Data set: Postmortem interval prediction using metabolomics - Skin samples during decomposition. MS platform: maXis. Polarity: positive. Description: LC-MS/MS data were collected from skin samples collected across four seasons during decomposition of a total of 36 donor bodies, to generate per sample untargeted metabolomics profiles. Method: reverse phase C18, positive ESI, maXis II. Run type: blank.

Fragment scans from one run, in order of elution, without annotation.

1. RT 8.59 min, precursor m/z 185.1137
77.0288 , 6 / 141.0002 , 15 / 178.9872 , 8 / 179.9862 , 11 / 185.1164 , 100

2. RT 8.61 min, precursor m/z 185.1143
107.0630 , 17 / 185.1158 , 100

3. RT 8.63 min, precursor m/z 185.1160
184.1243 , 3 / 184.1770 , 13 / 184.2270 , 19 / 185.0713 , 21 / 185.1144 , 100 / 185.1749 , 22

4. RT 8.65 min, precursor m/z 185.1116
132.9662 , 87 / 143.9662 , 61 / 146.9623 , 41 / 161.9520 , 64 / 161.9760 , 100

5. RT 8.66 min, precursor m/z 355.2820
182.8930 , 49 / 193.1458 , 15 / 222.0535 , 100 / 269.9805 , 46 / 286.0130 , 52 / 311.3142 , 47 / 336.3333 , 79 / 339.3468 , 34 / 353.2700 , 26

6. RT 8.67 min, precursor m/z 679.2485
121.1041 , 2 / 243.0971 , 1 / 261.1118 , 2 / 276.1182 , 1 / 283.2325 , 1 / 283.2673 , 2 / 337.0325 , 3 / 337.1028 , 41 / 338.0115 , 1 / 338.0719 , 3 / 338.1086 , 8 / 339.1081 , 2 / 340.0985 , 1 / 365.0056 , 1 / 365.0360 , 3 / 365.1354 , 100 / 366.0410 , 2 / 366.1055 , 11 / 366.1350 , 18 / 367.1389 , 3 / 676.6034 , 1 / 677.4723 , 1

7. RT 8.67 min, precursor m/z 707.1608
164.0718 , 3 / 225.0486 , 3 / 228.9300 , 4 / 243.1024 , 3 / 287.0075 , 6 / 299.0907 , 3 / 331.1909 , 3 / 337.0278 , 6 / 337.0525 , 7 / 337.1039 , 100 / 338.0676 , 4 / 338.1018 , 19 / 356.0605 , 4 / 365.1308 , 73 / 366.1435 , 17 / 367.1386 , 5 / 367.1653 , 4 / 373.0748 , 3 / 375.0840 , 3 / 393.2921 , 10 / 405.3160 , 3 / 705.3050 , 3

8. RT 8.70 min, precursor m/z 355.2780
93.0367 , 31 / 162.8156 , 100 / 203.0528 , 47 / 253.0714 , 47 / 351.3078 , 53 / 353.1513 , 56

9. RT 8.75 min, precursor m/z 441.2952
162.9151 , 11 / 233.0816 , 9 / 265.2613 , 10 / 354.1740 , 8 / 354.9891 , 6 / 370.3528 , 3 / 381.1017 , 11 / 441.2889 , 100

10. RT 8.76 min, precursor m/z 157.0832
133.9673 , 15 / 157.0842 , 100

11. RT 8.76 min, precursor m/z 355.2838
111.0996 , 8 / 206.9779 , 8 / 223.0581 , 14 / 331.3048 , 9 / 335.3325 , 8 / 355.2792 , 100

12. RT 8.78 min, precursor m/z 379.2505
116.9966 , 12 / 150.0529 , 5 / 151.0975 , 8 / 193.0481 , 13 / 195.0474 , 9 / 195.1139 , 6 / 209.0525 , 32 / 210.0014 , 3 / 210.0498 , 15 / 211.0677 , 8 / 231.0254 , 8 / 293.1271 , 12 / 293.1449 , 18 / 294.1358 , 22 / 295.1529 , 10 / 336.9478 , 2 / 339.1823 , 5 / 358.1777 , 5 / 377.3248 , 6 / 379.2522 , 100

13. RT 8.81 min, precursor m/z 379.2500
98.9641 , 16 / 178.9950 , 10 / 193.0511 , 30 / 194.0631 , 11 / 203.0253 , 17 / 209.0227 , 12 / 209.0520 , 80 / 210.0234 , 18 / 211.0451 , 10 / 212.0643 , 24 / 226.9982 , 10 / 227.0222 , 15 / 246.9712 , 19 / 254.1249 , 11 / 293.1328 , 37 / 295.1463 , 17 / 296.1711 , 12 / 321.1826 , 17 / 346.3080 , 4 / 366.9686 , 10 / 377.1238 , 9 / 379.2526 , 100

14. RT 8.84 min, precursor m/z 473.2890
97.1011 , 11 / 164.9756 , 18 / 179.0034 , 12 / 194.9980 , 19 / 197.0104 , 13 / 199.0031 , 11 / 214.9688 , 14 / 229.0049 , 28 / 247.0138 , 26 / 267.1002 , 16 / 281.1071 , 26 / 285.0980 , 11 / 301.0427 , 13 / 317.0864 , 11 / 337.1029 , 25 / 367.3600 , 11 / 432.2660 , 16 / 433.2230 , 14 / 433.2935 , 100 / 434.2886 , 65 / 471.3236 , 12 / 473.2936 , 95

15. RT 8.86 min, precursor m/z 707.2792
125.1354 , 3 / 199.0851 , 4 / 233.0807 , 10 / 243.0789 , 3 / 261.1134 , 3 / 277.2092 , 3 / 284.8182 , 4 / 337.1116 , 30 / 338.0660 , 4 / 338.1083 , 8 / 356.2920 , 4 / 357.0653 , 3 / 365.0570 , 7 / 365.1371 , 100 / 366.0650 , 4 / 366.1359 , 17 / 393.3014 , 4 / 395.0720 , 4 / 431.2222 , 3 / 440.1566 , 5 / 704.4552 , 3 / 705.4753 , 4

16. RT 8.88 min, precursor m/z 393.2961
162.1030 , 11 / 195.1169 , 3 / 337.0841 , 5 / 337.1111 , 16 / 338.0262 , 3 / 358.1575 , 6 / 390.3519 , 6 / 391.1725 , 14 / 393.2990 , 100

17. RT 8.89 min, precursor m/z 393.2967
176.8705 , 10 / 195.1243 , 23 / 259.8876 , 10 / 281.1475 , 12 / 333.8505 , 3 / 337.0441 , 17 / 337.1033 , 28 / 338.0996 , 10 / 375.0903 , 3 / 375.3254 , 7 / 390.0627 , 7 / 391.2095 , 9 / 393.2954 , 100

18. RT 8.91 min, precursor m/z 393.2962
97.0974 , 2 / 159.1210 , 6 / 195.1171 , 6 / 233.0674 , 4 / 263.1129 , 6 / 281.1577 , 4 / 282.2260 , 5 / 309.1661 , 2 / 337.0646 , 4 / 337.1036 , 36 / 345.7959 , 2 / 373.2068 , 2 / 377.2898 , 6 / 377.3318 , 7 / 378.3112 , 6 / 378.4250 , 2 / 381.2109 , 5 / 391.2103 , 6 / 393.2975 , 100

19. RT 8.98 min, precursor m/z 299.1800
257.0983 , 19 / 297.1679 , 19 / 299.1823 , 100

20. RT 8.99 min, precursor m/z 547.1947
90.9791 , 10 / 198.1950 , 9 / 210.9766 , 10 / 212.1206 , 10 / 218.9234 , 10 / 233.0728 , 28 / 267.1625 , 12 / 291.1880 , 11 / 322.1318 , 9 / 323.1528 , 7 / 324.1643 , 6 / 325.2244 , 8 / 337.0611 , 17 / 337.0985 , 100 / 338.0962 , 15 / 338.1301 , 11 / 365.1231 , 11 / 423.2530 , 6 / 480.3201 , 11 / 526.2278 , 6 / 529.4374 , 8 / 545.3738 , 7

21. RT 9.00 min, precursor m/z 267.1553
209.1160 , 27 / 267.1592 , 100

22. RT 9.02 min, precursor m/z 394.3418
109.0972 , 6 / 227.0526 , 7 / 250.1650 , 5 / 259.1217 , 5 / 277.2247 , 5 / 323.2454 , 7 / 337.0458 , 5 / 337.1086 , 29 / 338.1237 , 6 / 351.1549 , 5 / 394.3401 , 100

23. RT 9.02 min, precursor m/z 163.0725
105.0339 , 100 / 107.0721 , 47 / 148.0266 , 12

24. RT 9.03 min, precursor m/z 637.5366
174.1515 , 4 / 193.0869 , 3 / 264.1192 , 3 / 265.1341 , 3 / 269.2369 , 3 / 298.9503 , 3 / 321.1614 , 3 / 325.1880 , 3 / 332.2343 , 2 / 337.2137 , 3 / 338.0636 , 2 / 365.1291 , 3 / 366.1186 , 3 / 397.0910 , 3 / 413.1382 , 4 / 419.2600 , 3 / 465.3966 , 2 / 469.2916 , 3 / 507.5363 , 3 / 570.3126 , 4 / 635.4512 , 4 / 637.5389 , 100

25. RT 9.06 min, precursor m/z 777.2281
223.0642 , 36 / 267.0018 , 14 / 268.9758 , 13 / 281.0496 , 16 / 285.0063 , 35 / 286.0142 , 24 / 297.0843 , 17 / 299.0624 , 43 / 301.0633 , 24 / 355.0685 , 60 / 356.0604 , 18 / 357.0532 , 16 / 359.0303 , 26 / 360.0245 , 16 / 371.0983 , 100 / 372.1008 , 45 / 373.0957 , 23 / 429.0974 , 17 / 445.0679 , 12 / 445.1194 , 46 / 446.1230 , 15 / 519.1453 , 15

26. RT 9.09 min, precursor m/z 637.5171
233.1256 , 80 / 284.2618 , 70 / 316.9870 , 64 / 319.1813 , 76 / 321.1968 , 53 / 325.2012 , 71 / 337.0910 , 100 / 369.0185 , 94 / 387.0630 , 59 / 402.0844 , 53 / 405.0748 , 87 / 409.3578 , 74 / 425.0689 , 70 / 427.2436 , 74 / 469.3985 , 77 / 471.2681 , 73 / 495.2021 , 81 / 569.2639 , 57 / 571.2231 , 59 / 634.3639 , 69 / 634.4034 , 71 / 635.3644 , 59

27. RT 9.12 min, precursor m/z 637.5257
149.0143 , 55 / 154.1351 , 66 / 233.0382 , 94 / 271.0240 , 61 / 289.1262 , 63 / 309.2730 , 86 / 320.2101 , 87 / 322.1151 , 55 / 331.9647 , 77 / 334.9266 , 54 / 337.0880 , 100 / 337.1153 , 82 / 340.1228 , 56 / 356.2654 , 89 / 361.2446 , 93 / 365.1348 , 92 / 425.3568 , 58 / 469.1343 , 93 / 567.2386 , 58 / 635.3991 , 82 / 635.4678 , 92 / 635.5823 , 65

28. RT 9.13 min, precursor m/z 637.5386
219.1817 , 3 / 220.2123 , 4 / 266.1465 , 2 / 293.1806 , 2 / 325.2172 , 3 / 337.1044 , 2 / 338.1125 , 3 / 366.1329 , 3 / 369.0579 , 4 / 383.2436 , 2 / 398.2802 , 3 / 399.0612 , 2 / 403.0163 , 5 / 472.3553 , 2 / 621.5266 , 3 / 634.1660 , 3 / 634.3336 , 3 / 635.1617 , 3 / 635.3240 , 3 / 635.3941 , 4 / 635.4776 , 6 / 637.5383 , 100

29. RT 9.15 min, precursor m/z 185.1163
132.9422 , 11 / 166.0906 , 14 / 181.9695 , 16 / 185.1132 , 100

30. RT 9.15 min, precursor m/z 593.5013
171.0680 , 11 / 175.1510 , 12 / 181.0064 , 6 / 191.1310 , 10 / 220.1222 , 13 / 225.2139 , 9 / 254.9952 , 6 / 263.1621 , 13 / 267.0881 , 10 / 279.1506 , 9 / 281.1454 , 10 / 337.1112 , 12 / 341.0850 , 7 / 365.0888 , 9 / 365.1362 , 8 / 381.2703 , 9 / 537.2640 , 12 / 539.3975 , 8 / 577.4620 , 7 / 590.5563 , 7 / 591.4537 , 7 / 593.5081 , 100

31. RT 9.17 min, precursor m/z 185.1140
139.1122 , 28 / 144.1398 , 13 / 161.9572 , 17 / 167.0810 , 18 / 185.1156 , 100

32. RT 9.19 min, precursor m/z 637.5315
115.0549 , 7 / 309.2786 , 4 / 314.9824 , 7 / 325.1873 , 7 / 325.2172 , 5 / 337.0824 , 6 / 338.1123 , 7 / 338.2229 , 5 / 365.1371 , 6 / 396.4070 , 7 / 398.3257 , 6 / 569.4245 , 6 / 592.8851 , 4 / 611.0951 , 4 / 618.3743 , 8 / 628.1616 , 6 / 633.4830 , 4 / 635.3506 , 5 / 635.4011 , 7 / 635.4326 , 7 / 635.4716 , 4 / 637.5308 , 100

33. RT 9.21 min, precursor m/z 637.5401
173.1177 , 6 / 213.1654 , 6 / 237.1423 , 4 / 265.1448 , 6 / 285.2708 , 4 / 293.1709 , 4 / 323.1685 , 4 / 325.1788 , 6 / 325.2023 , 8 / 353.3211 , 4 / 365.1163 , 7 / 365.1523 , 5 / 391.1983 , 4 / 395.0329 , 6 / 451.2252 , 3 / 520.3387 , 5 / 593.7801 , 5 / 593.9191 , 4 / 602.5726 , 4 / 614.7145 , 4 / 635.4400 , 6 / 637.5383 , 100

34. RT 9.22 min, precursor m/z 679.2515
117.0963 , 1 / 163.0739 , 1 / 190.9062 , 1 / 243.0388 , 1 / 243.1041 , 1 / 271.2229 , 1 / 283.2033 , 1 / 283.2537 , 1 / 337.0457 , 3 / 337.1028 , 46 / 338.1054 , 6 / 339.0990 , 1 / 364.9902 , 1 / 365.1344 , 100 / 366.1381 , 20 / 367.1309 , 3 / 637.3699 , 1 / 676.4976 , 2 / 677.4657 , 2

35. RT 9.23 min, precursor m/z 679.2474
163.0575 , 1 / 233.1667 , 1 / 243.1025 , 1 / 310.2912 , 1 / 336.9523 , 1 / 337.0174 , 1 / 337.1023 , 56 / 338.0484 , 2 / 338.1012 , 7 / 339.1159 , 2 / 347.2328 , 1 / 365.0022 , 2 / 365.1346 , 100 / 366.0752 , 2 / 366.1395 , 18 / 367.1436 , 3 / 676.6041 , 1 / 677.4905 , 1

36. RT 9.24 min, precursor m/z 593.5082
98.0483 , 13 / 147.0589 , 11 / 225.0543 , 10 / 230.0070 , 7 / 230.7723 , 7 / 278.0247 , 7 / 279.1000 , 9 / 311.2785 , 3 / 319.1976 , 9 / 336.1828 , 8 / 337.0961 , 16 / 337.1261 , 9 / 338.0606 , 3 / 365.1548 , 10 / 411.3508 , 6 / 471.2346 , 3 / 500.1543 , 11 / 590.5722 , 5 / 591.4017 , 5 / 591.5689 , 4 / 591.6594 , 4 / 593.5078 , 100

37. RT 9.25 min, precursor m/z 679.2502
163.0739 , 1 / 175.1241 , 1 / 196.9987 , 1 / 243.0779 , 2 / 276.7030 , 1 / 283.2674 , 1 / 337.1048 , 47 / 338.1107 , 10 / 339.1080 , 1 / 345.1761 , 1 / 365.0281 , 1 / 365.1346 , 100 / 365.2179 , 2 / 365.2839 , 1 / 366.1305 , 18 / 367.1153 , 2 / 548.3774 , 1 / 676.6151 , 2 / 677.5157 , 1

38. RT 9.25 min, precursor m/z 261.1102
260.9961 , 7 / 261.0640 , 27 / 261.1098 , 100

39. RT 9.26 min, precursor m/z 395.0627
80.9427 , 19 / 89.0687 , 21 / 125.1337 , 15 / 158.9511 , 10 / 241.1919 , 16 / 281.1344 , 19 / 337.0170 , 16 / 337.0962 , 100 / 338.0783 , 13 / 338.1184 , 12 / 339.0989 , 18 / 372.2080 , 18 / 379.2655 , 11 / 393.2942 , 93

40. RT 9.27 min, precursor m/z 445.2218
91.0572 , 39 / 132.1073 , 33 / 167.0280 , 28 / 181.0839 , 26 / 220.9787 , 29 / 233.0810 , 30 / 263.1637 , 23 / 278.1512 , 21 / 303.9348 , 10 / 315.0861 , 35 / 389.1677 , 27 / 404.9201 , 28 / 443.2535 , 35 / 443.3134 , 100

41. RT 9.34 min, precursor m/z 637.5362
159.1475 , 2 / 233.0762 , 2 / 267.1296 , 3 / 293.9828 , 2 / 295.1503 , 2 / 322.9788 , 5 / 323.1612 , 2 / 325.1184 , 2 / 337.1174 , 3 / 338.0820 , 3 / 341.2954 , 3 / 362.0519 , 3 / 365.2564 , 2 / 395.0829 , 2 / 400.0589 , 3 / 433.8897 , 3 / 473.2623 , 3 / 537.3663 , 2 / 567.2155 , 3 / 634.5107 , 2 / 635.5184 , 2 / 637.5399 , 100

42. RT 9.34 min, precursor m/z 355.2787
219.0381 , 18 / 278.2058 , 11 / 297.0353 , 17 / 324.2984 , 26 / 336.1718 , 15 / 353.1895 , 18 / 353.3568 , 15 / 355.2829 , 100

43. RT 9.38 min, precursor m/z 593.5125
228.9855 , 4 / 254.9928 , 3 / 277.0711 , 6 / 281.1325 , 6 / 283.2580 , 7 / 284.2798 , 5 / 300.2624 , 4 / 311.2949 , 5 / 337.0811 , 7 / 337.1070 , 7 / 337.1985 , 5 / 364.9446 , 5 / 365.0934 , 4 / 365.1506 , 6 / 366.8566 , 4 / 367.1507 , 5 / 393.3539 , 4 / 467.3696 , 4 / 590.5278 , 4 / 591.3500 , 3 / 591.4822 , 3 / 593.5138 , 100

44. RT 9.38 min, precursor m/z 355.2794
129.9001 , 23 / 179.0422 , 100 / 183.1541 , 98 / 222.0465 , 90 / 306.9689 , 92 / 330.3262 , 90 / 353.1582 , 77

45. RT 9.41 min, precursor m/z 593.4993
188.1294 , 9 / 249.1300 , 4 / 251.1239 , 7 / 277.1035 , 5 / 297.2667 , 5 / 313.2728 , 7 / 337.0768 , 5 / 337.1031 , 4 / 337.1212 , 6 / 358.4382 , 3 / 365.1252 , 5 / 366.0872 , 6 / 521.0738 , 4 / 531.4422 , 4 / 546.5406 , 3 / 556.9426 , 6 / 563.3848 , 3 / 591.4457 , 5 / 593.5054 , 100

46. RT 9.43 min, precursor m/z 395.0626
80.9506 , 9 / 199.1462 , 7 / 226.9484 , 12 / 335.2144 , 12 / 337.0553 , 6 / 337.0995 , 100 / 338.0338 , 6 / 338.1137 , 19 / 339.0582 , 6 / 355.1865 , 11 / 377.3724 , 9 / 393.2651 , 18 / 393.2976 , 41

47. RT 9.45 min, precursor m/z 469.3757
155.0343 , 17 / 158.9124 , 20 / 287.1732 , 100 / 305.1878 , 27 / 411.3577 , 17 / 424.9159 , 32 / 426.7927 , 16 / 467.4075 , 32 / 467.4508 , 20

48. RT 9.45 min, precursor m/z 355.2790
175.0140 , 19 / 353.2041 , 21 / 355.2763 , 100

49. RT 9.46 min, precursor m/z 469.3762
180.9936 , 4 / 209.1903 , 2 / 287.1736 , 12 / 289.0013 , 6 / 300.9815 , 4 / 305.1714 , 3 / 337.1046 , 5 / 396.8267 , 1 / 415.3769 , 2 / 423.2636 , 3 / 425.2654 , 4 / 431.4225 , 2 / 467.3841 , 3 / 469.3758 , 100

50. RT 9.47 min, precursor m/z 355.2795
163.0233 , 16 / 185.2388 , 4 / 222.0421 , 9 / 355.2751 , 100

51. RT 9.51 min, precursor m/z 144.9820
98.1001 , 9 / 103.9598 , 15 / 121.9676 , 100 / 122.9681 , 4 / 144.9812 , 93

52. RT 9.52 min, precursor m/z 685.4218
132.0094 , 4 / 191.0928 , 12 / 234.0730 , 5 / 239.1201 , 6 / 270.2478 , 6 / 282.9989 , 6 / 309.1919 , 8 / 309.3221 , 5 / 337.0830 , 9 / 337.1104 , 14 / 375.3076 , 10 / 381.2500 , 4 / 518.0784 , 4 / 521.4274 , 5 / 569.3237 , 7 / 664.5939 , 6 / 685.4172 , 100

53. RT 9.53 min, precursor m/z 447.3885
82.9785 , 35 / 84.9235 , 23 / 99.1226 , 20 / 127.1507 , 17 / 183.2133 , 14 / 185.1188 , 8 / 201.0215 , 9 / 253.1336 , 17 / 259.0289 , 12 / 260.0353 , 11 / 266.1942 , 12 / 281.0898 , 5 / 315.0904 , 19 / 343.1458 , 16 / 344.0977 , 16 / 366.1327 , 14 / 389.1696 , 15 / 391.1677 , 11 / 445.2287 , 100 / 445.2769 , 17

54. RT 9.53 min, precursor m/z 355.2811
213.0482 , 7 / 313.0193 , 15 / 353.2063 , 9 / 355.2852 , 100

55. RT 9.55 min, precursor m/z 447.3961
80.9398 , 26 / 82.9932 , 50 / 85.0952 , 19 / 86.0876 , 20 / 113.1318 , 41 / 127.1333 , 29 / 127.1509 , 54 / 128.1521 , 29 / 141.1465 , 36 / 170.1047 , 22 / 176.0153 , 31 / 179.0626 , 15 / 265.1100 , 18 / 265.1779 , 18 / 266.1906 , 18 / 333.0235 , 21 / 389.1837 , 18 / 390.1779 , 27 / 429.2416 , 29 / 445.1773 , 25 / 445.2256 , 100 / 445.3062 , 19

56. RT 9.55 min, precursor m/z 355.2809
99.7995 , 3 / 355.2775 , 100

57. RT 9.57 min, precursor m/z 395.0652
141.1566 , 13 / 159.9023 , 7 / 161.1353 , 24 / 191.0247 , 26 / 217.0335 , 12 / 337.0927 , 100 / 337.7401 , 5 / 338.1050 , 45 / 338.3772 , 12 / 339.7032 , 6 / 377.3109 , 33 / 393.1878 , 19 / 393.2711 , 23 / 393.2945 , 18

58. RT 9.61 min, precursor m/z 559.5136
210.9326 , 5 / 337.1144 , 11 / 365.1323 , 16 / 366.1229 , 17 / 388.9399 , 13 / 557.0496 , 14 / 557.4563 , 11 / 559.5210 , 100

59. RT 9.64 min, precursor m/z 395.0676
80.9522 , 13 / 186.0659 , 13 / 205.2277 , 11 / 253.1358 , 12 / 287.0604 , 8 / 291.9023 , 15 / 337.0340 , 17 / 337.1066 , 100 / 338.0579 , 8 / 338.0996 , 11 / 351.1863 , 10 / 377.3210 , 28 / 378.3275 , 12 / 393.2246 , 10 / 393.2588 , 6 / 393.3040 , 10

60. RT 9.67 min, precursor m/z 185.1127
115.9650 , 15 / 116.9792 , 5 / 127.9752 , 14 / 132.9642 , 14 / 140.9838 , 12 / 161.9651 , 21 / 163.9654 , 17 / 173.9685 , 11 / 179.9800 , 15 / 181.9722 , 12 / 185.1112 , 100

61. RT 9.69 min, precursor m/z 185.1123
143.9542 , 15 / 163.9684 , 16 / 165.1975 , 4 / 168.8971 , 4 / 179.9828 , 22 / 185.1135 , 100

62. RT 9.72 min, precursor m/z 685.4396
136.0801 , 6 / 243.1094 , 5 / 283.2671 , 5 / 331.1628 , 5 / 331.2431 , 3 / 337.1138 , 5 / 344.3545 , 6 / 355.0548 , 7 / 367.1346 , 4 / 368.1050 , 8 / 425.1828 , 4 / 429.0955 , 2 / 429.3275 , 6 / 515.3884 , 5 / 538.8945 , 5 / 559.3782 , 4 / 606.4993 , 2 / 648.3507 , 5 / 664.4174 , 3 / 664.6097 , 6 / 683.2052 , 5 / 685.4348 , 100

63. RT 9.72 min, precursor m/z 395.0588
336.9766 , 13 / 337.1071 , 100 / 357.0396 , 5 / 365.9027 , 13 / 389.7570 , 16
